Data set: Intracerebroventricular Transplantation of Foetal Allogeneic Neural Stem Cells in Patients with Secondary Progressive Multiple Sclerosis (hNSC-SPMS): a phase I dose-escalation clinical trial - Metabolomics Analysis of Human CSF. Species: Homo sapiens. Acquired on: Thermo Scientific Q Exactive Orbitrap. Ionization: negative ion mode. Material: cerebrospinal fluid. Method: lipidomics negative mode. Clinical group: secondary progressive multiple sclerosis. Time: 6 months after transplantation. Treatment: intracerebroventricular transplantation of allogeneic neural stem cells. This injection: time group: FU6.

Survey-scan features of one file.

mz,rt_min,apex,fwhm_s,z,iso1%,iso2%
191.1070,1.69,1.2e4,5,-,-,-
256.1558,1.69,9.1e3,4,-,-,-
227.0039,1.70,3.4e4,14,-,-,-
397.0664,1.70,2.4e4,4,-,-,-
296.5099,1.70,1.5e4,4,-,-,-
284.9910,1.70,1.1e4,8,-,-,-
235.1090,1.70,1.1e4,11,-,-,-
222.9358,1.70,1.1e4,5,-,-,-
200.0822,1.70,1.1e4,19,-,-,-
299.0176,1.70,9.5e3,2,-,-,-
218.1294,1.70,1.5e4,18,-,-,-
253.0750,1.70,1.2e4,13,-,-,-
320.1979,1.70,1.2e4,11,-,-,-
144.0555,1.70,1.1e4,15,-,-,-
360.0161,1.70,1.1e4,4,-,-,-
134.0599,1.70,1.1e4,20,-,-,-
146.0811,1.70,9.6e3,4,-,-,-
525.2494,1.71,7.1e4,13,1,32,-
237.0437,1.71,2.0e4,6,-,-,-
289.1669,1.71,1.2e4,14,-,-,-
278.1879,1.71,1.2e4,3,-,-,-
163.0603,1.71,1.2e4,8,-,-,-
188.0097,1.71,1.2e4,14,-,-,-
233.1545,1.72,7.2e4,6,1,16,-
229.1092,1.72,1.7e4,32,-,-,-
171.0191,1.72,1.3e4,32,-,-,-
208.0973,1.72,1.2e4,6,-,-,-
282.1827,1.72,1.1e4,12,-,-,-
185.0814,1.72,1.1e4,4,-,-,-
449.1738,1.73,3.4e4,3,-,-,-
353.2003,1.73,2.1e4,4,-,-,-
313.1647,1.73,1.4e4,5,-,-,-
216.1236,1.73,2.1e4,42,-,-,-
302.0814,1.73,1.8e4,3,-,-,-
222.1135,1.73,1.0e4,9,-,-,-
238.9897,1.74,1.6e4,26,-,-,-
156.9800,1.74,1.2e4,15,-,-,-
167.1179,1.74,1.1e4,3,-,-,-
374.9920,1.74,1.0e4,3,-,-,-
301.1671,1.74,8.6e3,4,-,-,-
397.2262,1.75,1.7e4,3,-,-,-
278.1511,1.75,1.4e4,14,-,-,-
237.1358,1.75,1.2e4,4,-,-,-
178.0865,1.75,1.1e4,10,-,-,-
264.1819,1.75,1.0e4,4,-,-,-
296.1616,1.75,9.6e3,6,-,-,-
229.1557,1.75,9.0e3,8,-,-,-
395.2439,1.75,6.4e4,3,1,25,-
583.2568,1.75,4.7e4,4,1,42,-
237.1242,1.75,2.4e4,38,-,-,-
194.0816,1.75,1.6e4,19,-,-,-
274.1565,1.75,1.5e4,26,-,-,-
322.1774,1.75,1.3e4,25,-,-,-
197.1175,1.75,1.0e4,6,-,-,-
315.0216,1.76,1.6e4,8,-,-,-
524.1352,1.76,1.5e4,7,-,-,-
313.1764,1.76,1.2e4,6,-,-,-
387.0973,1.76,1.1e4,9,-,-,-
268.1665,1.76,1.1e4,12,-,-,-
367.0551,1.76,9.9e3,4,-,-,-
182.1177,1.76,8.9e3,4,-,-,-
232.1554,1.76,7.9e3,5,-,-,-
381.0714,1.77,1.1e5,4,1,32,25
224.0322,1.77,1.0e5,17,-,-,-
209.0666,1.77,5.8e4,7,-,-,-
177.0776,1.77,3.7e4,6,-,-,-
287.0620,1.77,3.3e4,6,-,-,-
168.0187,1.77,2.8e4,6,-,-,-
144.0654,1.77,1.9e4,30,-,-,-
152.9670,1.77,1.6e4,7,-,-,-
248.0796,1.77,1.2e4,8,-,-,-
183.1020,1.77,1.2e4,12,-,-,-
129.0544,1.77,9.3e3,3,-,-,-
286.0645,1.78,4.2e4,5,-,-,-
416.0196,1.78,2.2e4,5,-,-,-
321.0624,1.78,1.4e4,4,-,-,-
240.1605,1.78,1.3e4,14,-,-,-
214.1083,1.78,1.1e4,5,-,-,-
176.9801,1.78,1.0e4,6,-,-,-
130.0861,1.78,1.0e4,3,-,-,-
215.1399,1.78,8.0e3,4,-,-,-
210.0296,1.78,1.4e4,4,-,-,-
317.0800,1.78,1.2e4,5,-,-,-
211.0457,1.78,1.1e4,2,-,-,-
177.9674,1.78,1.1e4,3,-,-,-
238.9557,1.78,1.1e4,3,-,-,-
168.1132,1.78,1.0e4,4,-,-,-
272.0571,1.78,1.0e4,3,-,-,-
243.1351,1.78,1.0e4,9,-,-,-
262.2025,1.78,1.0e4,4,-,-,-
149.0597,1.78,8.9e3,4,-,-,-
307.1586,1.80,1.3e4,4,-,-,-
282.1825,1.80,1.3e4,3,-,-,-
671.1000,1.80,1.2e4,7,-,-,-
198.0765,1.80,9.7e3,4,-,-,-
185.0813,1.80,9.2e3,4,-,-,-
240.1354,1.80,9.1e3,5,-,-,-
159.0554,1.80,1.0e4,10,-,-,-
323.1896,1.80,9.2e3,2,-,-,-
284.0303,1.81,1.3e4,7,-,-,-
524.1119,1.81,1.2e4,4,-,-,-
183.1382,1.81,1.1e4,3,-,-,-
719.3440,1.81,1.1e4,5,-,-,-
191.1182,1.81,1.1e4,6,-,-,-
243.1714,1.81,1.1e4,4,-,-,-
222.9348,1.81,8.1e3,4,-,-,-
167.1180,1.82,9.6e3,2,-,-,-
257.1868,1.82,8.5e3,4,-,-,-
377.0039,1.82,8.6e4,4,1,37,-
223.3755,1.82,5.3e4,6,-,-,-
238.6719,1.82,3.4e4,3,-,-,-
299.6206,1.82,1.6e4,4,-,-,-
226.1080,1.82,1.2e4,24,-,-,-
237.9926,1.82,1.1e4,4,-,-,-
225.1494,1.82,1.0e4,10,-,-,-
222.6838,1.83,2.2e4,7,-,-,-
304.9647,1.83,1.8e4,4,-,-,-
238.6778,1.83,1.8e4,2,-,-,-
223.1197,1.83,1.3e4,5,-,-,-
201.3226,1.83,1.2e4,2,-,-,-
160.0970,1.83,8.0e3,7,-,-,-
293.1799,1.84,4.5e4,4,-,-,-
445.2000,1.84,1.7e4,2,-,-,-
231.1136,1.84,1.0e4,6,-,-,-
168.1133,1.84,9.8e3,7,-,-,-
214.0980,1.84,8.7e3,9,-,-,-
222.6786,1.84,3.8e4,4,-,-,-
254.1509,1.84,9.3e3,7,-,-,-
277.1668,1.84,9.2e3,2,-,-,-
187.0969,1.84,9.0e3,4,-,-,-
245.1294,1.84,7.7e3,4,-,-,-
271.2281,1.85,3.0e4,33,-,-,-
451.0408,1.85,1.2e4,3,-,-,-
267.1441,1.85,1.2e4,4,-,-,-
222.9767,1.85,1.0e4,4,-,-,-
429.3009,1.86,6.6e4,5,1,37,-
278.1879,1.86,1.6e4,10,-,-,-
431.3165,1.86,1.4e4,6,-,-,-
289.1669,1.86,1.2e4,7,-,-,-
218.1293,1.86,1.1e4,6,-,-,-
212.1402,1.86,1.0e4,9,-,-,-
194.9811,1.86,1.0e4,7,-,-,-
188.0097,1.86,9.9e3,3,-,-,-
142.0191,1.86,8.6e3,3,-,-,-
160.9345,1.86,7.4e3,3,-,-,-
326.1878,1.86,5.8e4,5,-,-,-
250.1448,1.86,2.0e4,6,-,-,-
327.1807,1.86,1.7e4,4,-,-,-
295.2282,1.86,1.3e4,4,-,-,-
214.1083,1.86,9.9e3,5,-,-,-
253.1195,1.86,8.9e3,3,-,-,-
129.0544,1.87,1.0e4,5,-,-,-
198.0765,1.87,1.0e4,7,-,-,-
333.1384,1.88,3.3e4,7,-,-,-
302.0052,1.88,3.0e4,6,-,-,-
303.0030,1.88,1.8e4,8,-,-,-
264.1818,1.88,1.2e4,7,-,-,-
243.1351,1.88,1.1e4,4,-,-,-
143.0814,1.88,9.4e3,3,-,-,-
226.1559,1.88,9.0e3,7,-,-,-
134.0599,1.88,8.9e3,5,-,-,-
179.1181,1.88,1.3e4,25,-,-,-
229.1440,1.88,1.3e4,14,-,-,-
126.0547,1.88,1.1e4,4,-,-,-
430.0174,1.88,1.0e4,5,-,-,-
237.1608,1.88,9.4e3,8,-,-,-
277.1842,1.89,7.5e4,17,-,-,-
305.2159,1.89,1.4e4,7,-,-,-
283.2282,1.89,1.3e4,21,-,-,-
182.1178,1.89,1.3e4,8,-,-,-
238.1447,1.89,1.2e4,11,-,-,-
238.9688,1.90,2.0e4,25,-,-,-
257.2396,1.90,1.9e4,14,-,-,-
499.0720,1.90,1.5e4,4,-,-,-
377.9851,1.90,9.7e3,3,-,-,-
149.0597,1.90,9.4e3,3,-,-,-
157.7898,1.90,8.7e3,3,-,-,-
373.0993,1.91,9.3e4,6,1,16,-
349.0554,1.91,3.2e4,12,-,-,-
225.1855,1.91,2.1e4,6,-,-,-
270.2155,1.91,1.9e4,40,-,-,-
281.0160,1.91,1.3e4,5,-,-,-
179.0705,1.91,1.3e4,10,-,-,-
426.0539,1.91,1.2e4,4,-,-,-
360.0845,1.91,1.2e4,2,-,-,-
162.0186,1.91,8.3e3,4,-,-,-
351.0521,1.91,1.8e4,7,-,-,-
126.9037,1.91,1.5e4,24,-,-,-
375.0606,1.91,1.2e4,2,-,-,-
360.0167,1.91,1.1e4,4,-,-,-
333.2282,1.91,1.1e4,3,-,-,-
283.9945,1.91,1.1e4,7,-,-,-
188.0096,1.91,1.0e4,4,-,-,-
231.0902,1.91,9.7e3,7,-,-,-
285.0269,1.91,8.6e3,3,-,-,-
596.1218,1.91,8.1e3,3,-,-,-
489.2495,1.92,1.4e4,8,-,-,-
217.0752,1.92,1.1e4,8,-,-,-
232.1551,1.92,1.0e4,3,-,-,-
262.2027,1.92,9.5e3,4,-,-,-
177.9674,1.92,9.4e3,3,-,-,-
243.0356,1.92,8.9e3,4,-,-,-
139.0752,1.92,8.4e3,3,-,-,-
178.5023,1.92,7.3e3,4,-,-,-
498.0935,1.93,1.5e4,27,-,-,-
247.1702,1.93,1.3e4,4,-,-,-
257.1756,1.93,9.4e3,6,-,-,-
244.1553,1.93,1.5e4,25,-,-,-
234.1580,1.93,1.1e4,3,-,-,-
194.0816,1.93,1.0e4,5,-,-,-
186.1574,1.93,7.5e3,3,-,-,-
337.2058,1.94,2.1e4,2,-,-,-
278.1512,1.94,1.2e4,10,-,-,-
134.0460,1.94,1.1e4,6,-,-,-
179.1011,1.94,7.9e3,2,-,-,-
307.1916,1.95,7.1e4,4,1,19,-
329.0213,1.95,1.5e4,27,-,-,-
309.1746,1.96,5.0e4,5,-,-,-
409.2360,1.96,1.9e4,2,-,-,-
185.0814,1.96,1.1e4,3,-,-,-
239.0231,1.97,3.0e4,12,-,-,-
425.0706,1.97,5.2e4,2,-,-,-
345.0682,1.97,2.8e4,5,-,-,-
469.0874,1.98,1.1e5,4,1,35,-
168.0363,1.98,1.1e5,5,-,-,-
387.0973,1.98,7.9e4,5,1,27,-
247.0439,1.98,7.8e4,3,-,-,-
164.8209,1.98,6.5e4,4,-,-,-
247.0313,1.98,5.4e4,4,-,-,-
148.8207,1.98,5.2e4,4,-,-,-
210.0703,1.98,5.2e4,4,-,-,-
147.0292,1.98,4.4e4,4,-,-,-
279.1637,1.98,3.7e4,12,-,-,-
424.0741,1.98,3.4e4,5,-,-,-
169.0159,1.98,2.0e4,4,-,-,-
213.1240,1.98,1.8e4,40,-,-,-
198.1241,1.98,1.7e4,41,-,-,-
388.2712,1.99,1.2e5,3,-,-,-
313.6569,1.99,1.0e5,3,-,-,-
223.3755,1.99,5.7e4,4,-,-,-
225.0616,1.99,5.1e4,5,-,-,-
168.1020,1.99,4.7e4,64,-,-,-
222.6788,1.99,4.6e4,6,-,-,-
397.0660,1.99,4.6e4,3,-,-,-
180.1021,1.99,3.9e4,62,-,-,-
199.1332,1.99,3.9e4,67,-,-,-
169.0336,1.99,3.8e4,4,-,-,-
226.1443,1.99,3.6e4,42,-,-,-
220.1089,1.99,3.2e4,5,-,-,-
239.1400,1.99,3.1e4,43,-,-,-
175.0868,1.99,2.9e4,28,-,-,-
158.8581,1.99,2.5e4,6,-,-,-
341.0733,1.99,2.5e4,4,-,-,-
174.1127,1.99,2.3e4,20,-,-,-
149.0592,1.99,2.2e4,4,-,-,-
272.1506,1.99,2.1e4,18,-,-,-
253.0751,1.99,2.0e4,9,-,-,-
195.0144,1.99,2.0e4,4,-,-,-
477.0715,1.99,1.9e4,5,-,-,-
136.9719,1.99,1.9e4,4,-,-,-
200.1286,1.99,1.9e4,33,-,-,-
239.4453,1.99,1.7e4,3,-,-,-
430.0168,1.99,1.7e4,4,-,-,-
151.9873,1.99,1.7e4,6,-,-,-
126.0547,1.99,1.3e4,8,-,-,-
159.9452,2.00,1.2e5,6,-,-,-
509.0096,2.00,1.1e5,3,-,-,-
226.9865,2.00,1.0e5,4,-,-,-
304.9646,2.00,1.0e5,3,-,-,-
297.5815,2.00,9.1e4,3,-,-,-
744.1396,2.00,9.0e4,3,-,-,-
301.0408,2.00,9.0e4,6,-,-,-
419.0504,2.00,8.6e4,3,-,-,-
244.9973,2.00,8.3e4,3,-,-,-
434.0670,2.00,8.3e4,4,-,-,-
509.0642,2.00,8.2e4,2,-,-,-
378.0036,2.00,8.0e4,3,-,-,-
312.4982,2.00,7.8e4,4,-,-,-
179.9046,2.00,7.6e4,5,-,-,-
595.1008,2.00,7.6e4,3,1,58,32
379.0000,2.00,7.4e4,3,-,-,-
396.0696,2.00,7.1e4,5,-,-,-
471.0661,2.00,6.9e4,3,-,-,-
507.1392,2.00,6.8e4,3,-,-,-
296.5107,2.00,6.0e4,4,-,-,-
457.0642,2.00,5.8e4,4,-,-,-
173.0242,2.00,5.5e4,5,-,-,-
208.9755,2.00,5.3e4,4,-,-,-
154.9462,2.00,4.9e4,3,-,-,-
228.9659,2.00,4.3e4,4,-,-,-
479.1084,2.00,4.1e4,8,-,-,-
493.1243,2.00,4.1e4,4,-,-,-
137.0263,2.00,3.8e4,7,-,-,-
227.1651,2.00,3.6e4,27,-,-,-
312.5061,2.00,3.4e4,5,-,-,-
281.0159,2.00,3.3e4,3,-,-,-
284.9743,2.00,3.2e4,5,-,-,-
287.0446,2.00,3.0e4,4,-,-,-
302.0228,2.00,2.9e4,8,-,-,-
296.5178,2.00,2.8e4,4,-,-,-
241.1556,2.00,2.8e4,12,-,-,-
281.2489,2.00,2.5e4,41,-,-,-
279.1716,2.00,2.4e4,41,-,-,-
246.1247,2.00,2.3e4,9,-,-,-
581.0485,2.00,2.3e4,3,-,-,-
227.9860,2.00,2.2e4,4,-,-,-
465.0932,2.00,2.1e4,6,-,-,-
453.0907,2.00,2.0e4,6,-,-,-
178.5025,2.00,1.6e4,4,-,-,-
206.1293,2.00,1.5e4,30,-,-,-
354.2040,2.00,1.2e4,6,-,-,-
367.2127,2.02,4.3e4,6,-,-,-
221.1543,2.02,4.2e4,3,-,-,-
361.0811,2.02,2.7e4,5,-,-,-
478.2530,2.02,2.5e4,11,-,-,-
430.0479,2.02,2.2e4,5,-,-,-
159.9484,2.02,1.7e4,6,-,-,-
178.0865,2.02,1.4e4,6,-,-,-
249.1242,2.03,1.6e4,19,-,-,-
292.2032,2.03,1.3e4,6,-,-,-
214.1889,2.03,1.3e4,18,-,-,-
240.0637,2.03,6.8e4,13,-,-,-
209.0927,2.03,2.3e4,6,-,-,-
146.0713,2.03,1.6e4,12,-,-,-
377.0215,2.03,1.5e4,8,-,-,-
179.0559,2.03,1.2e4,18,-,-,-
201.0613,2.04,2.6e4,42,-,-,-
225.1603,2.04,2.0e4,24,-,-,-
315.1922,2.05,1.7e4,5,-,-,-
183.1019,2.05,1.3e4,7,-,-,-
329.0733,2.06,2.4e4,10,-,-,-
166.9928,2.06,1.6e4,8,-,-,-
450.0612,2.06,1.4e4,4,-,-,-
438.8246,2.06,1.4e4,3,-,-,-
291.2004,2.06,7.2e4,10,-,-,-
247.1702,2.06,2.9e4,3,-,-,-
270.1462,2.06,2.4e4,10,-,-,-
299.2016,2.06,1.7e4,3,-,-,-
581.1033,2.06,1.4e4,2,-,-,-
239.2014,2.07,2.0e4,11,-,-,-
189.0067,2.07,1.9e4,9,-,-,-
344.0389,2.07,1.7e4,3,-,-,-
277.1559,2.07,1.4e4,3,-,-,-
145.0760,2.07,1.3e4,3,-,-,-
140.0706,2.08,9.5e4,46,-,-,-
315.0218,2.08,3.0e4,12,-,-,-
264.1355,2.08,1.5e4,5,-,-,-
174.0664,2.08,1.5e4,7,-,-,-
226.1194,2.08,1.4e4,3,-,-,-
241.1191,2.08,1.4e4,8,-,-,-
274.1562,2.08,1.3e4,5,-,-,-
240.1604,2.08,1.3e4,4,-,-,-
269.0131,2.08,1.2e4,7,-,-,-
261.1452,2.08,1.1e4,4,-,-,-
288.1817,2.08,1.6e4,9,-,-,-
238.1447,2.08,1.5e4,4,-,-,-
231.1429,2.08,1.4e4,5,-,-,-
270.2522,2.08,1.0e4,2,-,-,-
267.1716,2.09,2.5e4,42,-,-,-
126.9037,2.09,1.8e4,13,-,-,-
525.0595,2.09,1.6e4,3,-,-,-
421.2272,2.09,1.5e4,2,-,-,-
169.0861,2.09,1.5e4,31,-,-,-
131.0602,2.09,1.4e4,11,-,-,-
311.0628,2.10,2.5e4,13,-,-,-
301.1668,2.10,1.8e4,4,-,-,-
263.1402,2.10,1.3e4,3,-,-,-
215.0929,2.10,1.1e4,6,-,-,-
554.3465,2.11,4.8e4,4,1,30,-
526.2525,2.11,1.7e4,10,-,-,-
365.1637,2.11,1.2e4,4,-,-,-
473.2829,2.12,1.6e4,2,-,-,-
232.1090,2.12,1.6e4,6,-,-,-
148.0506,2.12,1.4e4,8,-,-,-
238.1558,2.12,1.2e4,7,-,-,-
259.1192,2.12,3.4e4,4,-,-,-
171.0191,2.12,1.9e4,8,-,-,-
283.2282,2.12,1.3e4,6,-,-,-
229.1440,2.12,1.1e4,5,-,-,-
293.1796,2.13,7.0e4,6,1,30,-
375.1809,2.13,1.6e4,8,-,-,-
144.0655,2.13,1.6e4,12,-,-,-
452.0401,2.13,1.5e4,4,-,-,-
390.3121,2.13,1.4e4,3,-,-,-
327.0940,2.14,3.0e4,6,-,-,-
530.0492,2.14,1.5e4,3,-,-,-
226.1081,2.14,1.3e4,5,-,-,-
301.1444,2.15,2.0e4,35,-,-,-
761.3901,2.15,1.6e4,2,-,-,-
293.1872,2.15,1.2e4,3,-,-,-
580.3620,2.16,2.8e4,3,-,-,-
600.1099,2.16,2.2e4,3,-,-,-
333.2283,2.16,1.4e4,3,-,-,-
179.0558,2.16,1.3e4,3,-,-,-
253.0753,2.17,1.8e4,6,-,-,-
466.1113,2.17,1.6e4,3,-,-,-
637.0345,2.17,3.3e4,2,-,-,-
636.0380,2.17,3.1e4,2,-,-,-
305.2157,2.17,2.7e4,4,-,-,-
525.0408,2.17,2.7e4,5,-,-,-
